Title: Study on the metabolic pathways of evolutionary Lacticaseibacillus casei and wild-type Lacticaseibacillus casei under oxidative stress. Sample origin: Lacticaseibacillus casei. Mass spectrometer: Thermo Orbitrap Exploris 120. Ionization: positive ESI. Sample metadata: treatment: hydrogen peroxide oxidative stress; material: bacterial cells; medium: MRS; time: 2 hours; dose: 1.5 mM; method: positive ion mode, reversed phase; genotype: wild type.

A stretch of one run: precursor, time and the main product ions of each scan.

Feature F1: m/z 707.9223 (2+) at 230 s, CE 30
151.097 ... 9
155.071 ... 26
157.086 ... 8
175.096 ... 23
177.112 ... 100
178.115 ... 14
183.439 ... 6
195.123 ... 17
196.128 ... 5
199.097 ... 10
221.138 ... 13
226.939 ... 5
239.149 ... 30
243.122 ... 14
269.138 ... 6
283.176 ... 22
287.149 ... 12
327.201 ... 10
331.173 ... 6
336.568 ... 5
371.226 ... 9
375.206 ... 6
380.770 ... 6
415.252 ... 12
419.227 ... 6
577.805 ... 5
940.830 ... 8
1173.458 ... 5

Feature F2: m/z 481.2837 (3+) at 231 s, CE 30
151.097 ... 10
155.071 ... 18
155.100 ... 13
157.086 ... 7
175.097 ... 16
175.614 ... 5
177.112 ... 100
181.087 ... 7
195.123 ... 13
199.095 ... 6
221.138 ... 12
226.941 ... 7
239.149 ... 12
327.205 ... 6
371.229 ... 5
498.319 ... 5
523.751 ... 5
569.882 ... 5
699.456 ... 5
1125.693 ... 5

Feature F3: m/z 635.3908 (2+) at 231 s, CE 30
133.086 ... 100
134.090 ... 5
137.060 ... 6
151.097 ... 4
155.070 ... 9
157.086 ... 3
175.097 ... 5
177.112 ... 21
195.123 ... 9
199.096 ... 5
221.138 ... 4
239.149 ... 6
243.123 ... 4
283.176 ... 5
287.149 ... 3
327.202 ... 3

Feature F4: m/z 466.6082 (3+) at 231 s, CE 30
151.097 ... 7
155.071 ... 14
155.100 ... 19
157.086 ... 6
175.097 ... 12
177.112 ... 100
181.086 ... 6
195.123 ... 21
199.098 ... 8
199.125 ... 7
221.139 ... 6
226.918 ... 6
226.944 ... 6
228.879 ... 5
239.149 ... 13
243.123 ... 10
263.138 ... 10

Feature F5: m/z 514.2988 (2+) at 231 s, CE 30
111.044 ... 17
113.060 ... 7
117.091 ... 5
122.065 ... 13
124.081 ... 4
125.060 ... 5
129.055 ... 6
131.070 ... 6
133.086 ... 100
134.090 ... 5
137.060 ... 3
144.078 ... 13
155.070 ... 12
166.091 ... 5
173.080 ... 3
175.097 ... 4
177.112 ... 18
199.097 ... 4
221.138 ... 3

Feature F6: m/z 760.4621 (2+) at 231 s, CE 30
151.097 ... 7
155.070 ... 25
157.087 ... 9
175.097 ... 21
177.112 ... 100
178.115 ... 5
181.085 ... 7
195.123 ... 17
199.097 ... 14
201.112 ... 5
219.123 ... 4
221.140 ... 11
226.930 ... 7
239.149 ... 19
243.122 ... 12
265.164 ... 7
269.138 ... 4
283.176 ... 24
287.149 ... 10
327.202 ... 17
331.176 ... 10
371.229 ... 12
375.201 ... 10
415.254 ... 7
419.228 ... 9
459.281 ... 7
503.308 ... 4
507.281 ... 6

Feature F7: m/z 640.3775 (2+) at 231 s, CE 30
133.086 ... 100
134.089 ... 4
137.060 ... 8
151.097 ... 4
155.070 ... 9
175.096 ... 4
177.112 ... 20
195.122 ... 4
199.096 ... 5
239.150 ... 5
243.124 ... 4
283.176 ... 4

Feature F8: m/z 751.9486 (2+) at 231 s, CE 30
151.096 ... 9
153.055 ... 7
155.070 ... 30
157.086 ... 8
161.118 ... 4
175.096 ... 21
177.112 ... 100
178.116 ... 4
181.086 ... 7
195.123 ... 14
199.096 ... 17
221.139 ... 13
226.923 ... 7
239.149 ... 19
243.123 ... 11
263.141 ... 4
269.135 ... 4
283.175 ... 17
287.150 ... 12
313.162 ... 4
327.201 ... 11
331.175 ... 9
371.226 ... 8
375.201 ... 9
415.254 ... 7
419.228 ... 12
459.284 ... 5
1463.779 ... 4

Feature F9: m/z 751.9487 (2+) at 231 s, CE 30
151.097 ... 7
153.054 ... 6
155.071 ... 26
157.086 ... 11
163.930 ... 4
175.096 ... 21
177.112 ... 100
178.116 ... 11
181.086 ... 6
195.123 ... 14
199.097 ... 13
221.138 ... 11
225.112 ... 4
226.937 ... 9
239.148 ... 21
243.124 ... 12
283.176 ... 20
287.149 ... 11
308.947 ... 4
309.191 ... 4
327.203 ... 13
331.175 ... 5
371.230 ... 8
375.202 ... 4
415.253 ... 9
419.226 ... 8
463.254 ... 6
591.352 ... 4

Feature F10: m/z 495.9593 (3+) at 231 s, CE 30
151.097 ... 15
153.054 ... 9
155.071 ... 22
156.074 ... 5
157.086 ... 9
175.097 ... 16
177.112 ... 100
178.116 ... 10
181.086 ... 6
195.123 ... 21
199.097 ... 9
221.139 ... 10
226.937 ... 9
239.149 ... 18
243.123 ... 10
283.176 ... 15
287.151 ... 9
327.201 ... 10
375.202 ... 7
453.678 ... 5
614.948 ... 4
1064.647 ... 5
1257.850 ... 4

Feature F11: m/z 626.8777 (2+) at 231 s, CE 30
131.071 ... 7
133.086 ... 100
134.090 ... 5
137.060 ... 8
151.096 ... 6
155.070 ... 10
175.096 ... 6
177.112 ... 24
195.123 ... 9
199.096 ... 5
221.139 ... 3
229.155 ... 3
239.149 ... 9
243.122 ... 5
283.175 ... 6
287.150 ... 3
327.202 ... 3
383.229 ... 4

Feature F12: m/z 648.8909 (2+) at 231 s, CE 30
135.072 ... 5
135.104 ... 5
137.060 ... 33
139.075 ... 6
151.097 ... 14
153.055 ... 12
155.070 ... 41
156.073 ... 5
157.087 ... 12
175.097 ... 19
177.112 ... 100
181.086 ... 5
186.072 ... 4
195.123 ... 28
199.096 ... 23
201.111 ... 7
221.138 ... 15
239.149 ... 34
243.123 ... 15
269.138 ... 5
283.174 ... 21
287.150 ... 17
327.202 ... 12
331.174 ... 15
371.229 ... 7
375.199 ... 8
419.227 ... 5
616.727 ... 4

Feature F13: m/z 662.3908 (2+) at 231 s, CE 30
138.064 ... 5
139.076 ... 12
147.102 ... 5
151.075 ... 4
151.097 ... 18
153.055 ... 10
155.070 ... 67
157.086 ... 15
173.081 ... 8
175.097 ... 22
177.112 ... 100
178.116 ... 6
181.087 ... 11
195.123 ... 32
199.097 ... 26
201.113 ... 7
221.138 ... 11
226.925 ... 8
239.149 ... 27
243.122 ... 18
269.139 ... 6
283.175 ... 12
287.149 ... 23
327.201 ... 7
331.175 ... 14
371.229 ... 4
375.201 ... 10
419.227 ... 6

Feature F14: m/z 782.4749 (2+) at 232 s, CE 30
151.097 ... 7
155.070 ... 27
157.086 ... 11
175.097 ... 19
177.112 ... 100
178.115 ... 5
181.086 ... 7
195.123 ... 13
199.097 ... 11
219.123 ... 5
221.138 ... 15
225.112 ... 5
226.941 ... 5
239.149 ... 18
243.121 ... 10
283.175 ... 23
287.148 ... 10
327.202 ... 17
331.176 ... 8
371.226 ... 14
375.203 ... 9
415.253 ... 11
419.227 ... 8
459.282 ... 7
463.255 ... 7
503.306 ... 5
584.330 ... 5
683.395 ... 5

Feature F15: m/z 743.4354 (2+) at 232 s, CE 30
150.734 ... 5
151.097 ... 7
153.055 ... 7
155.070 ... 26
175.097 ... 21
177.112 ... 100
177.275 ... 6
178.116 ... 12
195.123 ... 11
199.096 ... 8
221.138 ... 6
226.929 ... 12
239.149 ... 20
243.122 ... 11
259.616 ... 6
269.140 ... 7
283.173 ... 9
287.148 ... 12
309.241 ... 5
327.201 ... 7
331.176 ... 7
352.708 ... 6
419.231 ... 9
430.516 ... 6
463.256 ... 7
745.426 ... 9
763.977 ... 6

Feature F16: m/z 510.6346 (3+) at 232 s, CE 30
151.097 ... 11
155.071 ... 22
155.100 ... 9
157.086 ... 16
175.097 ... 16
177.112 ... 100
178.116 ... 5
181.084 ... 6
187.718 ... 4
195.123 ... 17
199.097 ... 8
199.125 ... 7
221.138 ... 17
239.149 ... 14
243.122 ... 12
265.167 ... 5
283.175 ... 9
287.148 ... 9
327.200 ... 7
331.178 ... 4
406.986 ... 5
534.248 ... 5

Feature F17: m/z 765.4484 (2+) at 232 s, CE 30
151.097 ... 10
153.055 ... 6
155.070 ... 34
157.086 ... 8
175.097 ... 27
177.112 ... 100
178.116 ... 6
181.086 ... 8
195.123 ... 14
199.097 ... 15
221.139 ... 6
225.113 ... 7
226.916 ... 4
226.942 ... 8
239.150 ... 15
243.123 ... 12
261.133 ... 5
265.162 ... 5
269.138 ... 4
283.176 ... 14
287.149 ... 9
327.200 ... 9
331.174 ... 13
371.230 ... 4
375.203 ... 10
419.226 ... 10
463.256 ... 8
715.732 ... 4

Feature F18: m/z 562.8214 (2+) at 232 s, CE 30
118.086 ... 27
120.081 ... 10
171.149 ... 45
199.108 ... 32
199.143 ... 15
217.134 ... 8
227.103 ... 50
229.119 ... 17
245.130 ... 12
292.166 ... 12
326.171 ... 10
342.181 ... 23
344.182 ... 37
358.213 ... 7
425.217 ... 6
427.270 ... 13
455.266 ... 39
456.269 ... 6
472.294 ... 23
486.270 ... 12
555.330 ... 13
566.298 ... 12
583.324 ... 100
584.327 ... 25
682.394 ... 9
781.437 ... 9
809.421 ... 16
926.498 ... 9

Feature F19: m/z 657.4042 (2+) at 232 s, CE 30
137.060 ... 28
139.076 ... 6
147.102 ... 5
151.097 ... 17
153.055 ... 10
155.071 ... 37
157.086 ... 15
173.082 ... 7
175.096 ... 27
177.112 ... 100
178.115 ... 6
181.087 ... 8
195.123 ... 35
199.096 ... 22
221.139 ... 18
226.946 ... 8
239.149 ... 33
243.124 ... 20
283.176 ... 28
287.150 ... 11
327.200 ... 13
331.176 ... 14
360.192 ... 15
371.227 ... 11
375.200 ... 6
415.253 ... 10
459.280 ... 12
986.334 ... 5

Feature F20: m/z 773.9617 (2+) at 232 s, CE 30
151.097 ... 6
155.070 ... 20
157.086 ... 5
175.097 ... 16
177.112 ... 100
181.087 ... 7
195.122 ... 13
199.097 ... 7
201.113 ... 5
221.138 ... 11
239.150 ... 17
243.123 ... 8
265.164 ... 6
269.138 ... 4
283.176 ... 21
287.149 ... 8
313.165 ... 4
327.201 ... 17
331.177 ... 6
371.228 ... 12
375.202 ... 8
415.256 ... 6
419.160 ... 3
419.228 ... 8
459.281 ... 6
503.307 ... 4
507.278 ... 4
551.305 ... 4

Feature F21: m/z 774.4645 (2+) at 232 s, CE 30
151.096 ... 6
153.055 ... 6
155.070 ... 28
157.087 ... 7
168.441 ... 4
175.096 ... 22
177.112 ... 100
178.114 ... 5
181.087 ... 7
195.123 ... 13
199.097 ... 11
219.123 ... 6
221.138 ... 10
226.948 ... 7
239.150 ... 16
243.124 ... 9
283.174 ... 18
287.150 ... 9
327.199 ... 16
331.175 ... 9
371.227 ... 10
375.203 ... 4
415.252 ... 7
419.229 ... 8
459.278 ... 5
463.253 ... 6
551.310 ... 4
1125.490 ... 4

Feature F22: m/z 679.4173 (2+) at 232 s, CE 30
147.103 ... 5
151.097 ... 13
153.055 ... 9
155.070 ... 32
157.086 ... 9
173.081 ... 5
175.097 ... 18
177.112 ... 100
178.116 ... 7
181.086 ... 6
195.123 ... 28
199.097 ... 17
201.112 ... 7
219.122 ... 7
221.138 ... 16
226.935 ... 7
239.149 ... 28
240.152 ... 5
243.123 ... 19
265.167 ... 6
283.176 ... 29
287.149 ... 10
327.203 ... 15
331.175 ... 8
371.228 ... 13
375.203 ... 8
415.253 ... 10
459.281 ... 6

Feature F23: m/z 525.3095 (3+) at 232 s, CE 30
151.097 ... 7
153.054 ... 5
153.509 ... 4
154.206 ... 5
155.070 ... 26
155.099 ... 10
157.088 ... 7
175.097 ... 17
177.112 ... 100
181.086 ... 5
195.123 ... 24
199.097 ... 10
221.138 ... 11
226.927 ... 10
239.150 ... 11
243.124 ... 6
283.176 ... 8
331.179 ... 5
375.201 ... 5
477.681 ... 5
633.823 ... 5
1216.703 ... 6

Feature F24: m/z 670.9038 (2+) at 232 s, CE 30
151.075 ... 5
151.097 ... 12
153.055 ... 9
155.070 ... 33
157.087 ... 10
175.097 ... 17
177.112 ... 100
178.116 ... 7
181.086 ... 5
195.122 ... 34
199.096 ... 20
219.123 ... 5
221.138 ... 14
226.923 ... 4
239.149 ... 30
243.123 ... 16
247.900 ... 4
261.130 ... 5
283.176 ... 17
287.148 ... 10
327.202 ... 17
331.175 ... 11
371.228 ... 7
375.199 ... 6
415.254 ... 8
419.224 ... 4
459.281 ... 5
1186.503 ... 4

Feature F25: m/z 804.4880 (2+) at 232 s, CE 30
151.097 ... 5
155.070 ... 25
157.086 ... 9
175.097 ... 21
177.112 ... 100
181.087 ... 4
195.123 ... 11
199.097 ... 12
219.124 ... 4
221.139 ... 14
226.928 ... 5
239.149 ... 16
243.123 ... 7
265.166 ... 5
269.138 ... 5
283.175 ... 20
287.153 ... 4
327.201 ... 15
331.175 ... 6
371.229 ... 10
375.201 ... 8
415.254 ... 8
419.228 ... 6
459.281 ... 9
463.250 ... 6
503.308 ... 4
507.283 ... 5
551.305 ... 7

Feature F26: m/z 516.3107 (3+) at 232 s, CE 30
151.098 ... 8
155.071 ... 21
157.086 ... 10
175.097 ... 17
177.112 ... 100
178.115 ... 8
195.123 ... 20
219.123 ... 7
221.139 ... 14
226.921 ... 7
226.946 ... 9
239.149 ... 15
265.167 ... 7
283.176 ... 16
327.202 ... 9
371.228 ... 6
415.254 ... 7
944.390 ... 5

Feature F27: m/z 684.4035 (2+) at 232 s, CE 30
147.102 ... 9
151.097 ... 14
153.055 ... 10
153.091 ... 7
155.070 ... 51
157.087 ... 16
173.082 ... 5
175.097 ... 25
177.112 ... 100
178.115 ... 5
181.086 ... 10
195.123 ... 25
199.097 ... 23
201.112 ... 6
221.139 ... 10
226.926 ... 10
239.149 ... 20
243.123 ... 17
245.138 ... 4
261.133 ... 5
283.175 ... 15
287.149 ... 17
327.200 ... 5
331.175 ... 7
375.201 ... 9
419.225 ... 4
523.665 ... 4
993.950 ... 5

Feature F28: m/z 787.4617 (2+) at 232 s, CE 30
151.097 ... 9
153.055 ... 7
155.070 ... 26
157.086 ... 8
175.097 ... 20
177.112 ... 100
178.115 ... 4
181.086 ... 11
195.123 ... 14
199.097 ... 13
201.112 ... 5
221.139 ... 11
225.113 ... 5
239.150 ... 11
243.123 ... 9
269.139 ... 5
283.176 ... 10
287.149 ... 8
327.202 ... 8
331.176 ... 8
375.202 ... 10
419.228 ... 11
463.253 ... 9
622.478 ... 4

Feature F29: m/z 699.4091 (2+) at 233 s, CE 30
147.102 ... 5
151.097 ... 11
153.055 ... 8
155.070 ... 28
157.086 ... 10
175.097 ... 25
177.112 ... 100
178.116 ... 6
181.086 ... 4
195.122 ... 25
199.097 ... 17
201.113 ... 4
219.122 ... 4
221.139 ... 15
226.936 ... 8
239.150 ... 29
243.122 ... 15
265.164 ... 5
283.176 ... 25
287.149 ... 15
327.202 ... 14
331.176 ... 10
371.226 ... 9
375.202 ... 7
415.253 ... 10
419.228 ... 5
459.278 ... 7
701.390 ... 56

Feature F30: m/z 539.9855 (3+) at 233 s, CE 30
151.097 ... 9
153.054 ... 7
155.070 ... 32
155.098 ... 4
157.086 ... 8
175.096 ... 17
177.112 ... 100
178.116 ... 7
181.062 ... 4
181.086 ... 8
195.123 ... 19
199.097 ... 12
213.160 ... 13
215.139 ... 29
221.139 ... 12
225.112 ... 6
239.149 ... 12
243.124 ... 9
283.176 ... 15
287.149 ... 7
327.202 ... 8
328.222 ... 7
331.175 ... 7
371.231 ... 7
375.203 ... 7
419.230 ... 7
826.339 ... 5
1326.155 ... 4

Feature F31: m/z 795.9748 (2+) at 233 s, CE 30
153.055 ... 6
155.070 ... 21
157.086 ... 7
175.097 ... 20
177.112 ... 100
178.115 ... 5
181.086 ... 6
195.123 ... 12
199.097 ... 8
221.138 ... 11
225.112 ... 5
239.149 ... 18
243.122 ... 7
265.164 ... 5
269.139 ... 3
283.174 ... 19
287.150 ... 6
327.202 ... 14
331.176 ... 7
371.226 ... 10
375.202 ... 4
415.252 ... 7
419.229 ... 5
459.277 ... 6
463.255 ... 6
507.282 ... 6
595.336 ... 4
1551.851 ... 4

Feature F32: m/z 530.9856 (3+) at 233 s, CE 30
151.097 ... 12
155.069 ... 11
155.084 ... 28
155.097 ... 8
157.086 ... 12
173.230 ... 6
175.097 ... 15
177.113 ... 82
195.123 ... 17
199.096 ... 7
219.124 ... 5
221.139 ... 10
226.934 ... 11
229.155 ... 100
230.158 ... 15
239.149 ... 21
243.123 ... 6
265.165 ... 6
283.175 ... 18
287.150 ... 6
287.307 ... 6
296.777 ... 6
327.201 ... 7
331.177 ... 10
371.226 ... 9
376.222 ... 8
619.807 ... 6
624.931 ... 6

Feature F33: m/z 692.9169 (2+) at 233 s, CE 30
147.360 ... 4
151.097 ... 17
153.055 ... 4
155.070 ... 39
157.086 ... 8
175.097 ... 23
177.112 ... 100
178.115 ... 6
181.086 ... 8
195.123 ... 27
199.097 ... 18
201.112 ... 6
219.124 ... 8
221.138 ... 14
226.935 ... 8
229.153 ... 4
239.149 ... 27
243.123 ... 15
265.163 ... 5
283.175 ... 25
287.149 ... 14
327.204 ... 19
331.176 ... 13
371.226 ... 8
375.201 ... 6
415.254 ... 8
463.247 ... 4
1016.826 ... 4

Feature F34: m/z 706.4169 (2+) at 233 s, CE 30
151.096 ... 16
153.055 ... 14
155.071 ... 62
157.086 ... 10
163.076 ... 5
173.081 ... 6
175.097 ... 29
177.112 ... 100
181.086 ... 7
195.122 ... 28
199.096 ... 24
201.113 ... 6
219.123 ... 7
221.138 ... 11
226.925 ... 7
239.148 ... 23
243.095 ... 4
243.122 ... 21
258.633 ... 4
283.175 ... 12
287.149 ... 13
327.199 ... 11
331.175 ... 12
375.201 ... 8
419.231 ... 8
507.285 ... 5
594.078 ... 5
1401.009 ... 5

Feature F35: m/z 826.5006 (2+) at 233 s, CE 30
151.098 ... 5
153.056 ... 4
155.070 ... 20
157.086 ... 10
175.097 ... 15
177.112 ... 100
178.116 ... 6
181.086 ... 8
195.123 ... 13
199.096 ... 8
201.114 ... 5
221.139 ... 16
239.149 ... 18
243.123 ... 7
283.176 ... 18
287.149 ... 7
327.202 ... 16
331.175 ... 6
371.227 ... 15
375.203 ... 7
415.255 ... 8
419.228 ... 7
459.281 ... 6
463.254 ... 7
503.308 ... 6
507.282 ... 5
551.307 ... 4
595.332 ... 4

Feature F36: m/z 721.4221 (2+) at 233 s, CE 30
151.097 ... 9
153.054 ... 12
155.070 ... 39
156.074 ... 6
157.086 ... 6
175.097 ... 24
177.112 ... 100
181.086 ... 8
195.122 ... 16
199.097 ... 8
221.138 ... 10
226.934 ... 18
239.150 ... 19
243.123 ... 15
283.174 ... 9
287.149 ... 11
327.203 ... 8
371.227 ... 8
375.198 ... 8
646.851 ... 6
874.525 ... 8
1112.814 ... 7
1129.060 ... 7

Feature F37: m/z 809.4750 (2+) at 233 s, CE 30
151.097 ... 6
153.055 ... 6
155.070 ... 32
156.074 ... 4
157.085 ... 8
163.074 ... 3
175.097 ... 22
177.112 ... 100
181.085 ... 8
195.123 ... 7
199.097 ... 11
221.138 ... 10
225.112 ... 4
226.924 ... 5
226.949 ... 4
239.149 ... 13
243.124 ... 6
265.164 ... 4
269.139 ... 4
283.176 ... 10
287.150 ... 10
327.203 ... 6
375.202 ... 7
419.229 ... 6
463.255 ... 4
507.277 ... 3

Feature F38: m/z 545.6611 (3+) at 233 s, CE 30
151.097 ... 15
153.055 ... 6
155.070 ... 30
155.098 ... 6
157.087 ... 10
175.097 ... 20
177.112 ... 100
178.115 ... 8
181.086 ... 7
195.123 ... 20
199.097 ... 15
219.125 ... 6
221.139 ... 18
226.921 ... 6
229.155 ... 9
239.150 ... 25
252.052 ... 6
265.353 ... 5
283.175 ... 14
287.150 ... 8
313.735 ... 5
327.203 ... 15
371.227 ... 8
375.202 ... 8
415.257 ... 12
767.682 ... 6
1465.037 ... 7
1492.069 ... 6

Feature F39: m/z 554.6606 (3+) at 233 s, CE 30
151.097 ... 4
155.070 ... 23
155.100 ... 13
157.086 ... 6
159.103 ... 5
175.096 ... 13
177.112 ... 100
178.116 ... 9
195.123 ... 12
199.096 ... 12
221.139 ... 11
229.155 ... 6
239.149 ... 11
243.122 ... 8
283.175 ... 6
287.149 ... 6
327.202 ... 7
354.346 ... 4
1356.344 ... 5

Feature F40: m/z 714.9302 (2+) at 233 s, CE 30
151.097 ... 15
153.055 ... 5
155.070 ... 34
157.086 ... 12
175.097 ... 27
177.112 ... 100
181.086 ... 5
195.122 ... 22
199.097 ... 18
201.113 ... 5
219.123 ... 5
221.138 ... 15
226.919 ... 5
226.945 ... 10
239.150 ... 27
243.123 ... 11
265.161 ... 4
270.641 ... 4
283.176 ... 25
287.148 ... 14
327.202 ... 17
331.176 ... 6
352.021 ... 4
371.226 ... 13
375.202 ... 7
419.225 ... 6
459.279 ... 7
1047.928 ... 4

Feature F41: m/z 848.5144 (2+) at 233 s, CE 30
151.097 ... 4
153.055 ... 4
155.070 ... 20
157.086 ... 10
175.096 ... 22
177.112 ... 100
178.116 ... 5
181.085 ... 6
195.123 ... 10
199.096 ... 8
201.112 ... 6
219.123 ... 5
221.138 ... 16
225.112 ... 4
239.149 ... 17
243.122 ... 7
265.165 ... 5
283.175 ... 18
287.150 ... 9
327.202 ... 17
331.176 ... 7
371.228 ... 12
375.202 ... 6
415.255 ... 10
419.229 ... 7
459.282 ... 7
463.256 ... 6
507.279 ... 5

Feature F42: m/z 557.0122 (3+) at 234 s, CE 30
151.097 ... 7
155.071 ... 13
155.098 ... 6
157.086 ... 7
163.077 ... 4
175.097 ... 17
177.112 ... 100
179.101 ... 5
195.123 ... 12
199.096 ... 6
219.123 ... 6
221.139 ... 20
225.112 ... 5
226.938 ... 10
239.148 ... 23
240.151 ... 4
265.165 ... 6
283.175 ... 14
287.149 ... 6
309.191 ... 5
325.572 ... 4
327.202 ... 14
371.227 ... 9
415.253 ... 8
419.232 ... 4
459.280 ... 10
503.306 ... 7
1231.539 ... 5

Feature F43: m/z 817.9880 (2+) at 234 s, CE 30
151.097 ... 5
153.055 ... 4
155.070 ... 27
157.086 ... 12
159.263 ... 4
175.096 ... 25
177.112 ... 100
178.117 ... 7
181.087 ... 5
185.585 ... 4
195.122 ... 5
199.097 ... 12
219.121 ... 7
221.139 ... 21
226.939 ... 4
234.677 ... 4
239.150 ... 20
243.122 ... 7
283.176 ... 18
287.149 ... 7
291.210 ... 4
327.202 ... 14
371.229 ... 9
415.255 ... 7
419.228 ... 7
459.281 ... 6
463.258 ... 5
633.798 ... 5

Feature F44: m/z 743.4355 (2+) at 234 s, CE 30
151.097 ... 8
153.055 ... 8
155.070 ... 33
157.087 ... 13
175.096 ... 21
177.112 ... 100
178.116 ... 6
181.086 ... 6
195.123 ... 20
199.097 ... 18
217.107 ... 4
219.122 ... 7
221.139 ... 17
226.931 ... 7
239.149 ... 26
243.122 ... 14
265.166 ... 6
283.175 ... 25
287.149 ... 12
327.201 ... 15
331.176 ... 10
371.228 ... 15
375.202 ... 8
415.255 ... 7
419.226 ... 7
459.277 ... 6
503.307 ... 5
745.417 ... 40

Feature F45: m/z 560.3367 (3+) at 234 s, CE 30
151.097 ... 7
155.070 ... 22
155.098 ... 5
157.086 ... 6
175.097 ... 20
177.112 ... 100
178.115 ... 7
181.086 ... 6
195.123 ... 18
199.097 ... 7
219.123 ... 5
221.139 ... 9
226.931 ... 7
229.157 ... 4
239.150 ... 17
243.122 ... 8
265.165 ... 4
283.176 ... 15
287.151 ... 5
327.202 ... 11
331.176 ... 6
415.255 ... 6
418.988 ... 4
419.232 ... 4
459.281 ... 7
481.267 ... 5
512.710 ... 4
743.405 ... 5

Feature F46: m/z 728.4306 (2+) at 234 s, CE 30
151.097 ... 7
153.055 ... 16
155.070 ... 42
157.086 ... 12
175.097 ... 23
177.112 ... 100
181.086 ... 9
195.123 ... 20
199.097 ... 21
221.139 ... 10
226.926 ... 9
230.113 ... 11
239.149 ... 22
243.122 ... 14
261.137 ... 6
283.175 ... 12
287.148 ... 12
314.316 ... 5
327.200 ... 9
331.176 ... 12
371.230 ... 7
375.200 ... 10
419.226 ... 10
463.252 ... 8
771.595 ... 5

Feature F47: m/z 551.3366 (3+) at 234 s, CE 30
151.097 ... 8
155.070 ... 26
155.098 ... 7
157.086 ... 12
175.097 ... 21
177.112 ... 100
178.115 ... 6
181.087 ... 7
195.123 ... 24
199.096 ... 10
213.087 ... 6
221.138 ... 14
230.113 ... 42
235.145 ... 5
239.149 ... 24
243.123 ... 13
263.142 ... 5
283.176 ... 21
287.148 ... 6
327.202 ... 14
337.224 ... 10
365.219 ... 12
371.227 ... 13
415.251 ... 8
459.280 ... 11
633.437 ... 6
819.666 ... 6
1047.563 ... 5

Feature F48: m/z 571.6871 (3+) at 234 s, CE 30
151.096 ... 7
155.070 ... 16
157.086 ... 8
175.097 ... 16
177.112 ... 100
178.116 ... 6
181.086 ... 4
195.124 ... 17
199.096 ... 8
219.125 ... 3
221.139 ... 16
226.940 ... 4
239.150 ... 19
243.123 ... 7
265.165 ... 6
283.175 ... 19
287.149 ... 4
327.201 ... 14
331.173 ... 6
371.226 ... 7
375.200 ... 4
415.252 ... 7
459.281 ... 7
463.251 ... 3
473.277 ... 6
503.309 ... 7
547.337 ... 3

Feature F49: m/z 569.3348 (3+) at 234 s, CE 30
151.096 ... 8
155.070 ... 22
157.086 ... 13
175.096 ... 16
177.112 ... 100
178.116 ... 5
181.085 ... 5
195.123 ... 12
199.097 ... 8
199.125 ... 4
219.122 ... 5
221.138 ... 13
226.935 ... 9
239.149 ... 12
239.456 ... 3
243.122 ... 8
283.175 ... 12
287.149 ... 8
331.174 ... 4
358.881 ... 4
415.256 ... 4
419.230 ... 4
1033.015 ... 4
1454.301 ... 4

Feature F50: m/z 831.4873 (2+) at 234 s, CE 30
151.097 ... 5
153.056 ... 8
155.071 ... 24
157.087 ... 12
175.097 ... 20
177.112 ... 100
181.087 ... 8
195.123 ... 9
199.097 ... 9
221.138 ... 8
226.932 ... 11
239.148 ... 10
243.125 ... 5
263.505 ... 4
283.175 ... 15
285.135 ... 4
287.149 ... 6
327.201 ... 12
331.176 ... 9
371.230 ... 6
375.202 ... 8
406.075 ... 5
419.227 ... 7
443.326 ... 4
463.254 ... 7
573.689 ... 4
615.787 ... 4
1422.776 ... 5

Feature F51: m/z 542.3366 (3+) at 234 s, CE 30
151.097 ... 10
155.071 ... 21
155.099 ... 5
157.086 ... 9
157.976 ... 4
175.097 ... 17
177.112 ... 100
178.115 ... 5
181.085 ... 6
195.123 ... 17
199.096 ... 11
221.138 ... 20
239.149 ... 23
265.161 ... 6
283.177 ... 19
287.150 ... 8
327.201 ... 14
331.175 ... 5
371.227 ... 9
375.202 ... 4
415.254 ... 13
459.280 ... 8
503.304 ... 6
1130.843 ... 4
